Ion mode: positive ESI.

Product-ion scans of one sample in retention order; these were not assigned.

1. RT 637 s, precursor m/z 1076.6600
Ion m/z | 481.224 | 612.321 | 725.404 | 760.487 | 832.470 | 833.474 | 850.483 | 963.566 | 964.573 | 1076.657
int | 2 | 4 | 7 | 4 | 7 | 3 | 3 | 8 | 3 | 100

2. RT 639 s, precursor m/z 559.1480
Ion m/z | 93.074 | 120.094 | 208.035 | 269.998 | 271.002 | 283.049 | 285.057 | 290.042 | 483.802 | 559.149
int | 3 | 3 | 3 | 6 | 3 | 4 | 3 | 5 | 3 | 100

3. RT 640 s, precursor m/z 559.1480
Ion m/z | 73.048 | 93.074 | 105.079 | 208.906 | 209.028 | 226.072 | 265.039 | 269.011 | 434.942 | 559.146
int | 2 | 2 | 2 | 2 | 2 | 2 | 2 | 3 | 2 | 100

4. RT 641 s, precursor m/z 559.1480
Ion m/z | 86.102 | 201.126 | 208.038 | 209.042 | 270.995 | 284.061 | 285.059 | 390.089 | 454.013 | 559.147
int | 3 | 3 | 3 | 3 | 3 | 5 | 2 | 3 | 3 | 100

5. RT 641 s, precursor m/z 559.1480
Ion m/z | 73.052 | 111.079 | 129.982 | 148.074 | 173.102 | 209.037 | 211.107 | 229.035 | 366.045 | 559.145
int | 3 | 3 | 2 | 3 | 2 | 6 | 2 | 2 | 3 | 100

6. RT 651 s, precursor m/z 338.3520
Ion m/z | 69.074 | 79.059 | 81.074 | 83.090 | 93.073 | 95.089 | 97.068 | 97.106 | 107.090 | 111.085
int | 54 | 43 | 60 | 100 | 71 | 75 | 66 | 59 | 45 | 32

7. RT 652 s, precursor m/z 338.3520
Ion m/z | 69.074 | 79.058 | 81.074 | 83.090 | 93.075 | 95.090 | 97.069 | 97.105 | 107.091 | 121.108
int | 62 | 60 | 50 | 100 | 76 | 89 | 56 | 81 | 57 | 51

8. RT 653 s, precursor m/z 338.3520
Ion m/z | 69.075 | 77.043 | 79.057 | 81.074 | 83.089 | 93.074 | 95.090 | 97.068 | 97.106 | 107.092
int | 42 | 31 | 45 | 38 | 100 | 58 | 73 | 37 | 46 | 52

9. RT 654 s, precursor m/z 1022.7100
Ion m/z | 86.101 | 185.171 | 201.129 | 213.167 | 328.197 | 352.261 | 370.269 | 441.280 | 451.328 | 469.336
int | 90 | 62 | 96 | 98 | 100 | 100 | 86 | 64 | 72 | 71

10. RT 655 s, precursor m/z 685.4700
Ion m/z | 86.100 | 183.119 | 185.171 | 199.188 | 201.131 | 215.109 | 227.184 | 229.125 | 245.193 | 328.196
int | 78 | 13 | 16 | 100 | 59 | 11 | 62 | 20 | 13 | 30

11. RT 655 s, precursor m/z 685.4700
Ion m/z | 86.100 | 185.172 | 199.187 | 200.190 | 201.130 | 227.183 | 229.126 | 267.248 | 328.194 | 342.215
int | 60 | 13 | 100 | 9 | 56 | 47 | 16 | 11 | 14 | 9

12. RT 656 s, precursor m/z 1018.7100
Ion m/z | 86.101 | 185.172 | 296.199 | 334.249 | 352.259 | 395.273 | 419.339 | 447.332 | 465.344 | 560.422
int | 100 | 61 | 48 | 72 | 100 | 51 | 57 | 86 | 48 | 65

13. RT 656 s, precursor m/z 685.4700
Ion m/z | 86.101 | 183.122 | 185.174 | 199.187 | 200.190 | 201.131 | 215.110 | 227.184 | 229.125 | 328.195
int | 75 | 12 | 18 | 100 | 14 | 63 | 11 | 59 | 15 | 25

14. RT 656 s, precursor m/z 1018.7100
Ion m/z | 86.101 | 183.119 | 185.170 | 227.181 | 334.250 | 352.256 | 395.277 | 419.334 | 447.334 | 465.344
int | 78 | 37 | 49 | 35 | 60 | 100 | 71 | 32 | 97 | 35

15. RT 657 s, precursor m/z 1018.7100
Ion m/z | 86.101 | 227.182 | 296.208 | 334.243 | 352.261 | 395.280 | 447.336 | 465.345 | 560.417 | 667.448
int | 83 | 36 | 35 | 66 | 100 | 80 | 68 | 49 | 40 | 38

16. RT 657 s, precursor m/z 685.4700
Ion m/z | 86.101 | 154.164 | 185.170 | 199.188 | 200.192 | 201.129 | 227.183 | 229.123 | 328.201 | 342.215
int | 63 | 10 | 11 | 100 | 9 | 49 | 45 | 14 | 15 | 9

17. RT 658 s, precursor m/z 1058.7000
Ion m/z | 463.266 | 594.362 | 707.448 | 742.524 | 814.513 | 815.513 | 832.525 | 945.611 | 946.610 | 1058.699
int | 3 | 5 | 10 | 6 | 9 | 3 | 4 | 8 | 3 | 100

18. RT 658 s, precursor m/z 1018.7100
Ion m/z | 86.100 | 227.183 | 296.207 | 334.247 | 352.258 | 395.275 | 419.345 | 447.332 | 465.338 | 578.430
int | 100 | 67 | 66 | 66 | 91 | 82 | 55 | 57 | 65 | 50

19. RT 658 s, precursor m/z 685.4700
Ion m/z | 86.101 | 154.166 | 183.118 | 185.173 | 199.187 | 201.131 | 215.110 | 227.183 | 229.124 | 328.196
int | 63 | 14 | 13 | 15 | 100 | 66 | 13 | 63 | 16 | 25

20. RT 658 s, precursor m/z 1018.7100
Ion m/z | 86.101 | 296.207 | 334.251 | 352.257 | 395.272 | 419.343 | 447.337 | 448.336 | 560.424 | 667.455
int | 100 | 36 | 73 | 92 | 43 | 39 | 84 | 45 | 46 | 37

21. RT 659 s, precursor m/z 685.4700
Ion m/z | 86.101 | 183.121 | 185.169 | 199.187 | 200.191 | 201.128 | 227.182 | 228.188 | 229.127 | 328.197
int | 88 | 15 | 21 | 100 | 17 | 72 | 76 | 11 | 14 | 19

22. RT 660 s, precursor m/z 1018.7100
Ion m/z | 86.101 | 199.188 | 296.208 | 334.247 | 352.260 | 395.278 | 419.336 | 447.334 | 465.347 | 560.421
int | 75 | 36 | 41 | 44 | 100 | 44 | 52 | 89 | 42 | 48

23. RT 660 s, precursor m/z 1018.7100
Ion m/z | 86.100 | 185.170 | 306.245 | 334.249 | 352.259 | 395.281 | 419.335 | 447.337 | 465.345 | 667.453
int | 100 | 26 | 37 | 42 | 48 | 74 | 48 | 67 | 39 | 27

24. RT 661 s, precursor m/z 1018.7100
Ion m/z | 86.100 | 197.135 | 227.184 | 334.243 | 352.258 | 395.275 | 419.340 | 447.331 | 465.341 | 667.454
int | 100 | 54 | 38 | 62 | 81 | 52 | 41 | 86 | 43 | 62

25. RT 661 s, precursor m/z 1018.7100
Ion m/z | 86.101 | 185.171 | 296.204 | 352.262 | 370.271 | 395.272 | 419.337 | 447.331 | 465.336 | 560.413
int | 62 | 45 | 41 | 80 | 42 | 46 | 86 | 100 | 51 | 45

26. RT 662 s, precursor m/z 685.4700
Ion m/z | 86.101 | 185.171 | 199.187 | 201.131 | 215.112 | 227.183 | 229.126 | 267.248 | 328.200 | 342.215
int | 60 | 15 | 100 | 54 | 13 | 52 | 19 | 11 | 21 | 10

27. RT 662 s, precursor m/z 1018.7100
Ion m/z | 86.101 | 282.189 | 296.195 | 306.253 | 334.251 | 352.257 | 395.272 | 419.339 | 447.331 | 465.341
int | 92 | 46 | 91 | 52 | 52 | 100 | 76 | 68 | 92 | 50

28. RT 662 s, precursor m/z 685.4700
Ion m/z | 86.101 | 185.173 | 199.188 | 201.131 | 213.165 | 227.183 | 229.126 | 245.195 | 328.198 | 395.283
int | 65 | 16 | 100 | 53 | 12 | 55 | 14 | 14 | 23 | 12

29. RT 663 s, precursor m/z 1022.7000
Ion m/z | 86.101 | 199.188 | 201.130 | 227.183 | 328.196 | 338.243 | 356.253 | 441.281 | 451.329 | 469.337
int | 43 | 76 | 49 | 77 | 67 | 84 | 100 | 57 | 39 | 74

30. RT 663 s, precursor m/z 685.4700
Ion m/z | 86.100 | 183.119 | 185.170 | 199.188 | 200.191 | 201.130 | 227.184 | 229.126 | 267.256 | 328.194
int | 86 | 17 | 16 | 100 | 12 | 49 | 40 | 12 | 12 | 21

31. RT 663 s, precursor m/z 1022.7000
Ion m/z | 86.100 | 199.188 | 201.129 | 227.182 | 229.124 | 328.196 | 338.242 | 356.254 | 441.283 | 469.340
int | 50 | 64 | 50 | 76 | 39 | 47 | 67 | 100 | 48 | 55

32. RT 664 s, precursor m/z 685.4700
Ion m/z | 86.101 | 185.172 | 199.187 | 200.191 | 201.130 | 215.107 | 227.184 | 229.123 | 267.254 | 328.198
int | 74 | 15 | 100 | 15 | 53 | 15 | 56 | 19 | 10 | 21

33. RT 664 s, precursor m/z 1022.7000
Ion m/z | 86.100 | 199.187 | 201.131 | 227.183 | 328.196 | 338.242 | 356.253 | 441.282 | 451.329 | 469.341
int | 54 | 66 | 54 | 83 | 70 | 71 | 100 | 59 | 50 | 75

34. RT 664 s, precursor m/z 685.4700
Ion m/z | 86.100 | 185.171 | 199.188 | 200.191 | 201.130 | 215.109 | 227.184 | 229.129 | 267.251 | 328.196
int | 93 | 19 | 100 | 12 | 67 | 14 | 45 | 18 | 12 | 18

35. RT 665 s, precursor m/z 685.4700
Ion m/z | 86.101 | 154.164 | 183.117 | 185.171 | 199.188 | 201.130 | 215.112 | 227.183 | 229.127 | 328.194
int | 73 | 10 | 10 | 19 | 100 | 49 | 13 | 50 | 13 | 25

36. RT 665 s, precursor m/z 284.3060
Ion m/z | 69.073 | 70.065 | 83.091 | 88.079 | 96.096 | 102.096 | 116.109 | 144.147 | 215.226 | 284.303
int | 15 | 13 | 18 | 100 | 11 | 49 | 26 | 10 | 11 | 43

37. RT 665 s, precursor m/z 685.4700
Ion m/z | 86.101 | 183.118 | 185.171 | 199.188 | 200.188 | 201.130 | 227.182 | 229.126 | 328.195 | 342.211
int | 72 | 11 | 19 | 100 | 14 | 49 | 46 | 13 | 26 | 14

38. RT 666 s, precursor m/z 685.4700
Ion m/z | 86.100 | 185.174 | 199.188 | 200.190 | 201.130 | 213.169 | 227.183 | 229.129 | 245.193 | 328.195
int | 57 | 13 | 100 | 10 | 56 | 11 | 64 | 15 | 9 | 26

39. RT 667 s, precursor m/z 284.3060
Ion m/z | 74.065 | 81.072 | 88.081 | 89.085 | 97.103 | 101.089 | 102.097 | 105.082 | 116.113 | 135.013
int | 30 | 11 | 100 | 10 | 14 | 10 | 42 | 12 | 18 | 26

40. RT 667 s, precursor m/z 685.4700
Ion m/z | 86.100 | 185.172 | 199.187 | 200.191 | 201.131 | 215.114 | 227.184 | 229.126 | 328.195 | 342.211
int | 68 | 28 | 100 | 12 | 46 | 19 | 63 | 12 | 22 | 11

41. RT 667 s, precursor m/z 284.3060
Ion m/z | 70.067 | 71.089 | 88.081 | 91.060 | 97.068 | 102.095 | 116.115 | 133.108 | 149.141 | 284.302
int | 11 | 10 | 100 | 22 | 11 | 41 | 16 | 17 | 14 | 39

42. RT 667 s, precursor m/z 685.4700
Ion m/z | 86.101 | 183.119 | 185.169 | 199.186 | 200.194 | 201.131 | 215.110 | 227.184 | 229.128 | 328.198
int | 73 | 17 | 13 | 100 | 13 | 45 | 13 | 45 | 17 | 17

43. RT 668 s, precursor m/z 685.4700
Ion m/z | 86.100 | 183.116 | 199.187 | 200.191 | 201.131 | 215.106 | 227.184 | 229.126 | 267.254 | 328.199
int | 81 | 17 | 100 | 16 | 56 | 13 | 53 | 19 | 14 | 23

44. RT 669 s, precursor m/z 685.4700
Ion m/z | 86.101 | 185.172 | 199.189 | 200.192 | 201.129 | 215.107 | 227.182 | 229.127 | 328.194 | 342.218
int | 71 | 16 | 100 | 14 | 45 | 15 | 67 | 14 | 25 | 17

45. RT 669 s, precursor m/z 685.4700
Ion m/z | 86.101 | 185.171 | 199.188 | 200.189 | 201.130 | 215.113 | 227.183 | 229.126 | 245.195 | 328.201
int | 67 | 20 | 100 | 13 | 58 | 14 | 54 | 15 | 11 | 32

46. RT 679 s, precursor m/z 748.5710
Ion m/z | 81.074 | 83.089 | 95.090 | 97.105 | 109.106 | 114.096 | 123.123 | 239.247 | 537.502 | 538.507
int | 13 | 13 | 37 | 9 | 21 | 46 | 13 | 7 | 100 | 33

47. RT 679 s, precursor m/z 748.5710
Ion m/z | 81.074 | 83.089 | 95.090 | 97.104 | 109.106 | 114.096 | 123.121 | 137.136 | 537.504 | 538.509
int | 15 | 12 | 35 | 8 | 19 | 59 | 20 | 8 | 100 | 35

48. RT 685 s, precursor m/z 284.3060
Ion m/z | 71.087 | 72.049 | 88.079 | 95.088 | 100.079 | 102.096 | 116.112 | 130.129 | 158.161 | 284.304
int | 3 | 13 | 3 | 2 | 11 | 8 | 19 | 7 | 2 | 100

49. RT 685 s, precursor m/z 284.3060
Ion m/z | 72.048 | 87.071 | 95.091 | 100.081 | 102.096 | 114.098 | 116.112 | 130.128 | 144.144 | 284.304
int | 11 | 1 | 2 | 6 | 7 | 3 | 15 | 6 | 1 | 100

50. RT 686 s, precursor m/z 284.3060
Ion m/z | 72.049 | 85.107 | 87.072 | 95.091 | 100.080 | 102.096 | 114.097 | 116.112 | 130.128 | 284.304
int | 13 | 2 | 2 | 2 | 8 | 14 | 2 | 18 | 8 | 100

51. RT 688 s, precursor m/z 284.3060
Ion m/z | 72.048 | 87.072 | 100.081 | 102.096 | 114.097 | 116.111 | 117.114 | 130.128 | 144.145 | 284.304
int | 14 | 1 | 8 | 11 | 2 | 20 | 1 | 8 | 2 | 100

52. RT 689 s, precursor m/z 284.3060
Ion m/z | 72.048 | 95.089 | 100.080 | 102.096 | 114.098 | 116.112 | 117.115 | 130.129 | 144.142 | 284.304
int | 12 | 2 | 8 | 12 | 2 | 17 | 2 | 6 | 2 | 100

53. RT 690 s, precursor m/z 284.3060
Ion m/z | 72.049 | 85.105 | 95.090 | 100.080 | 102.096 | 116.112 | 117.118 | 130.127 | 144.143 | 284.304
int | 12 | 2 | 1 | 6 | 11 | 18 | 1 | 8 | 3 | 100

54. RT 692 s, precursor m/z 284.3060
Ion m/z | 71.090 | 72.049 | 100.080 | 102.096 | 116.112 | 117.117 | 130.127 | 142.127 | 144.144 | 284.304
int | 3 | 8 | 4 | 13 | 15 | 3 | 7 | 3 | 3 | 100

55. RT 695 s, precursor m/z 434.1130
Ion m/z | 141.983 | 224.969 | 266.981 | 292.984 | 350.092 | 374.092 | 376.073 | 392.104 | 393.106 | 394.101
int | 14 | 8 | 14 | 11 | 20 | 16 | 17 | 100 | 20 | 15

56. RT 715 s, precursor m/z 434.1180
Ion m/z | 141.984 | 224.969 | 266.980 | 292.984 | 350.092 | 374.093 | 376.074 | 392.103 | 393.106 | 394.102
int | 20 | 11 | 17 | 16 | 23 | 18 | 20 | 100 | 25 | 16

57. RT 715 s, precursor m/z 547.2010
Ion m/z | 292.984 | 293.987 | 305.992 | 376.072 | 390.087 | 391.093 | 392.101 | 406.119 | 407.122 | 408.120
int | 21 | 14 | 23 | 41 | 45 | 14 | 58 | 100 | 13 | 14

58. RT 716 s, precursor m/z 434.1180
Ion m/z | 141.984 | 224.969 | 266.980 | 292.984 | 350.092 | 374.092 | 376.075 | 392.103 | 393.106 | 394.102
int | 20 | 12 | 20 | 16 | 22 | 21 | 20 | 100 | 24 | 14

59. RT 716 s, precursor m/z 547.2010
Ion m/z | 292.983 | 293.990 | 305.993 | 364.108 | 376.072 | 390.089 | 392.100 | 406.120 | 407.121 | 408.117
int | 22 | 13 | 18 | 15 | 27 | 49 | 39 | 100 | 25 | 13

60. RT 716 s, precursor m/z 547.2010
Ion m/z | 292.983 | 293.987 | 305.993 | 364.107 | 376.070 | 390.088 | 392.100 | 406.119 | 407.125 | 408.119
int | 18 | 10 | 23 | 10 | 21 | 52 | 33 | 100 | 20 | 13

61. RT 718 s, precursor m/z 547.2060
Ion m/z | 114.096 | 292.984 | 293.987 | 305.992 | 334.023 | 376.073 | 390.088 | 392.097 | 406.120 | 407.121
int | 10 | 15 | 10 | 18 | 10 | 11 | 56 | 17 | 100 | 20

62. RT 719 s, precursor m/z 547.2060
Ion m/z | 292.984 | 305.991 | 334.026 | 364.109 | 390.088 | 391.090 | 392.095 | 406.119 | 407.120 | 408.116
int | 16 | 14 | 9 | 10 | 53 | 13 | 14 | 100 | 19 | 12

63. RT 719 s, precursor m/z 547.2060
Ion m/z | 292.983 | 293.992 | 305.991 | 364.110 | 390.088 | 391.092 | 392.097 | 406.120 | 407.122 | 408.117
int | 16 | 9 | 15 | 10 | 55 | 9 | 13 | 100 | 17 | 11

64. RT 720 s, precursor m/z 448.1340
Ion m/z | 141.983 | 266.981 | 292.984 | 305.992 | 364.109 | 388.107 | 390.090 | 406.120 | 407.122 | 408.116
int | 10 | 10 | 7 | 8 | 17 | 12 | 13 | 100 | 22 | 10

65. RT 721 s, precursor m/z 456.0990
Ion m/z | 91.057 | 119.094 | 131.088 | 133.074 | 229.159 | 292.981 | 293.131 | 326.982 | 364.108 | 456.098
int | 7 | 5 | 5 | 7 | 6 | 6 | 6 | 4 | 5 | 100

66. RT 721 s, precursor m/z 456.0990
Ion m/z | 80.059 | 100.078 | 133.063 | 152.069 | 199.184 | 229.092 | 278.999 | 314.195 | 373.184 | 456.097
int | 4 | 3 | 4 | 4 | 3 | 3 | 4 | 5 | 3 | 100

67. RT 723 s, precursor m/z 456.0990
Ion m/z | 108.045 | 141.080 | 145.109 | 149.101 | 150.097 | 153.072 | 180.994 | 344.002 | 404.375 | 456.097
int | 6 | 4 | 6 | 6 | 4 | 6 | 5 | 4 | 8 | 100

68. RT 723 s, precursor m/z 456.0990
Ion m/z | 125.102 | 131.086 | 153.981 | 210.165 | 305.994 | 320.128 | 336.326 | 392.094 | 414.101 | 456.099
int | 3 | 6 | 4 | 3 | 6 | 7 | 3 | 4 | 5 | 100

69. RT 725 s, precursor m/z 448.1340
Ion m/z | 141.983 | 266.981 | 292.985 | 305.993 | 364.107 | 388.109 | 390.090 | 406.119 | 407.121 | 408.118
int | 11 | 12 | 10 | 8 | 16 | 14 | 16 | 100 | 24 | 14

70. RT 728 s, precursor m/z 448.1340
Ion m/z | 141.983 | 266.981 | 292.984 | 305.992 | 364.107 | 388.108 | 390.089 | 406.119 | 407.122 | 408.116
int | 11 | 12 | 10 | 8 | 18 | 15 | 16 | 100 | 25 | 15

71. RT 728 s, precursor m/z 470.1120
Ion m/z | 107.092 | 116.056 | 128.147 | 147.123 | 172.120 | 197.129 | 306.291 | 350.094 | 461.916 | 470.111
int | 4 | 16 | 4 | 3 | 22 | 4 | 2 | 2 | 3 | 100

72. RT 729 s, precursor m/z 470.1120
Ion m/z | 88.079 | 94.069 | 95.090 | 116.061 | 172.123 | 173.122 | 232.112 | 271.201 | 305.984 | 470.113
int | 2 | 2 | 4 | 5 | 6 | 2 | 2 | 2 | 3 | 100

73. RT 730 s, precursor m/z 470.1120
Ion m/z | 88.080 | 95.091 | 116.058 | 165.097 | 172.121 | 195.105 | 208.179 | 343.985 | 410.934 | 470.113
int | 1 | 2 | 9 | 2 | 8 | 2 | 2 | 2 | 1 | 100

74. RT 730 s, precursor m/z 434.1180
Ion m/z | 141.983 | 224.968 | 266.981 | 292.984 | 350.092 | 374.092 | 376.075 | 392.103 | 393.107 | 394.100
int | 14 | 7 | 15 | 13 | 19 | 15 | 19 | 100 | 20 | 12

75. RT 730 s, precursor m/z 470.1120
Ion m/z | 91.061 | 94.066 | 116.056 | 128.145 | 147.130 | 172.118 | 286.163 | 320.030 | 428.124 | 470.115
int | 2 | 1 | 2 | 3 | 1 | 3 | 2 | 1 | 2 | 100

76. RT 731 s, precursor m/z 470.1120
Ion m/z | 88.078 | 105.078 | 116.056 | 137.056 | 149.026 | 149.146 | 165.098 | 172.118 | 172.132 | 470.115
int | 3 | 2 | 11 | 3 | 2 | 2 | 2 | 4 | 2 | 100

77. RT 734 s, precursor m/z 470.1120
Ion m/z | 88.081 | 116.059 | 133.084 | 172.125 | 206.988 | 305.125 | 388.107 | 428.094 | 453.099 | 470.115
int | 2 | 4 | 1 | 5 | 1 | 1 | 2 | 2 | 1 | 100

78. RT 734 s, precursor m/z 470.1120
Ion m/z | 81.075 | 107.089 | 116.052 | 119.088 | 172.121 | 179.091 | 327.975 | 386.092 | 428.092 | 470.114
int | 1 | 1 | 4 | 1 | 5 | 1 | 1 | 1 | 3 | 100

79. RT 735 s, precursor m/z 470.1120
Ion m/z | 91.061 | 111.065 | 116.046 | 116.061 | 165.102 | 172.123 | 263.975 | 326.984 | 390.089 | 470.115
int | 2 | 1 | 2 | 2 | 2 | 4 | 1 | 2 | 2 | 100

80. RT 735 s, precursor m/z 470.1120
Ion m/z | 93.070 | 95.091 | 109.108 | 116.060 | 128.148 | 161.100 | 172.122 | 198.142 | 298.791 | 470.114
int | 1 | 2 | 2 | 5 | 1 | 1 | 5 | 1 | 1 | 100

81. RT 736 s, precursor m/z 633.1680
Ion m/z | 154.071 | 269.005 | 282.047 | 283.055 | 390.088 | 391.092 | 392.091 | 614.162 | 615.151 | 633.168
int | 1 | 1 | 1 | 1 | 1 | 2 | 2 | 4 | 4 | 100

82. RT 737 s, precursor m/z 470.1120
Ion m/z | 70.075 | 88.079 | 116.058 | 119.089 | 172.122 | 172.132 | 312.947 | 328.979 | 334.001 | 470.114
int | 1 | 1 | 2 | 1 | 2 | 1 | 2 | 1 | 1 | 100

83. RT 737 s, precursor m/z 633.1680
Ion m/z | 158.067 | 172.085 | 180.036 | 390.089 | 391.087 | 392.085 | 487.112 | 614.162 | 615.149 | 633.168
int | 3 | 1 | 2 | 3 | 3 | 2 | 2 | 2 | 5 | 100

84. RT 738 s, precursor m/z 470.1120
Ion m/z | 59.993 | 73.046 | 109.062 | 121.159 | 172.126 | 181.092 | 354.119 | 379.283 | 428.108 | 470.115
int | 1 | 1 | 1 | 2 | 5 | 1 | 1 | 1 | 2 | 100

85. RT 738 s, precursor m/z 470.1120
Ion m/z | 75.045 | 88.078 | 93.074 | 116.057 | 133.104 | 172.124 | 174.114 | 227.994 | 452.105 | 470.116
int | 1 | 1 | 1 | 1 | 1 | 3 | 1 | 1 | 1 | 100

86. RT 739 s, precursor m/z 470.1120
Ion m/z | 73.052 | 116.061 | 117.976 | 160.029 | 172.122 | 305.999 | 314.121 | 370.988 | 428.111 | 470.114
int | 1 | 4 | 1 | 1 | 1 | 1 | 2 | 1 | 3 | 100

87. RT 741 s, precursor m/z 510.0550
Ion m/z | 328.904 | 330.896 | 368.921 | 370.917 | 414.142 | 468.043 | 469.041 | 470.041 | 471.042 | 510.054
int | 16 | 10 | 19 | 8 | 18 | 100 | 16 | 42 | 8 | 13

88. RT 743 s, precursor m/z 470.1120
Ion m/z | 88.087 | 95.091 | 116.049 | 116.059 | 133.101 | 138.020 | 172.120 | 172.139 | 306.275 | 470.114
int | 1 | 1 | 1 | 1 | 2 | 1 | 4 | 1 | 1 | 100

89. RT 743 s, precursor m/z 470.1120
Ion m/z | 79.051 | 88.079 | 93.072 | 95.091 | 97.106 | 116.058 | 165.096 | 172.124 | 190.094 | 470.114
int | 1 | 1 | 1 | 1 | 1 | 3 | 1 | 2 | 1 | 100

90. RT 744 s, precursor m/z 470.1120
Ion m/z | 80.055 | 88.078 | 116.056 | 121.101 | 172.123 | 200.117 | 362.096 | 371.113 | 429.103 | 470.114
int | 1 | 1 | 3 | 1 | 4 | 1 | 1 | 1 | 2 | 100

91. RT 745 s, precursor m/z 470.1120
Ion m/z | 104.065 | 111.083 | 116.057 | 117.075 | 172.118 | 230.260 | 272.113 | 327.976 | 429.105 | 470.115
int | 1 | 1 | 6 | 1 | 4 | 1 | 1 | 1 | 1 | 100

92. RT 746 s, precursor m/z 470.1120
Ion m/z | 81.073 | 83.089 | 107.094 | 116.058 | 172.126 | 175.153 | 200.118 | 369.131 | 438.345 | 470.115
int | 2 | 2 | 2 | 4 | 3 | 2 | 2 | 2 | 2 | 100

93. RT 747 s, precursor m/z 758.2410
Ion m/z | 147.071 | 149.052 | 207.039 | 221.092 | 267.009 | 281.060 | 282.061 | 326.977 | 341.029 | 342.029
int | 37 | 21 | 19 | 32 | 14 | 100 | 22 | 28 | 48 | 12

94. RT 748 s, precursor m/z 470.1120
Ion m/z | 116.059 | 144.091 | 172.125 | 225.087 | 233.075 | 239.209 | 251.207 | 327.186 | 428.096 | 470.114
int | 2 | 1 | 2 | 1 | 2 | 1 | 1 | 1 | 2 | 100

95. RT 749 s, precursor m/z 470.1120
Ion m/z | 81.073 | 83.092 | 95.089 | 116.055 | 129.072 | 172.120 | 227.196 | 250.101 | 334.029 | 470.114
int | 1 | 1 | 2 | 2 | 1 | 1 | 1 | 2 | 1 | 100

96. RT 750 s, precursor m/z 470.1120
Ion m/z | 95.089 | 105.079 | 116.054 | 172.127 | 173.119 | 368.298 | 429.352 | 431.103 | 452.080 | 470.112
int | 1 | 1 | 4 | 2 | 2 | 1 | 1 | 2 | 2 | 100

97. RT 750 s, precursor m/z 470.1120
Ion m/z | 105.075 | 116.057 | 172.122 | 277.290 | 288.890 | 341.997 | 347.089 | 398.995 | 428.097 | 470.114
int | 2 | 4 | 1 | 1 | 3 | 1 | 1 | 1 | 1 | 100

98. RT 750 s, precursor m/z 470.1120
Ion m/z | 88.081 | 102.090 | 116.057 | 147.120 | 172.119 | 183.123 | 263.096 | 428.100 | 452.088 | 470.113
int | 1 | 1 | 2 | 1 | 2 | 1 | 1 | 1 | 1 | 100

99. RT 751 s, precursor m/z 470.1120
Ion m/z | 81.077 | 116.060 | 117.058 | 119.093 | 119.157 | 166.082 | 172.120 | 326.986 | 386.092 | 470.114
int | 1 | 2 | 1 | 1 | 1 | 1 | 2 | 1 | 1 | 100

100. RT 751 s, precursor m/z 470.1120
Ion m/z | 59.997 | 81.070 | 88.081 | 116.057 | 128.145 | 172.120 | 175.121 | 286.979 | 430.116 | 470.115
int | 1 | 1 | 1 | 4 | 1 | 1 | 1 | 1 | 1 | 100
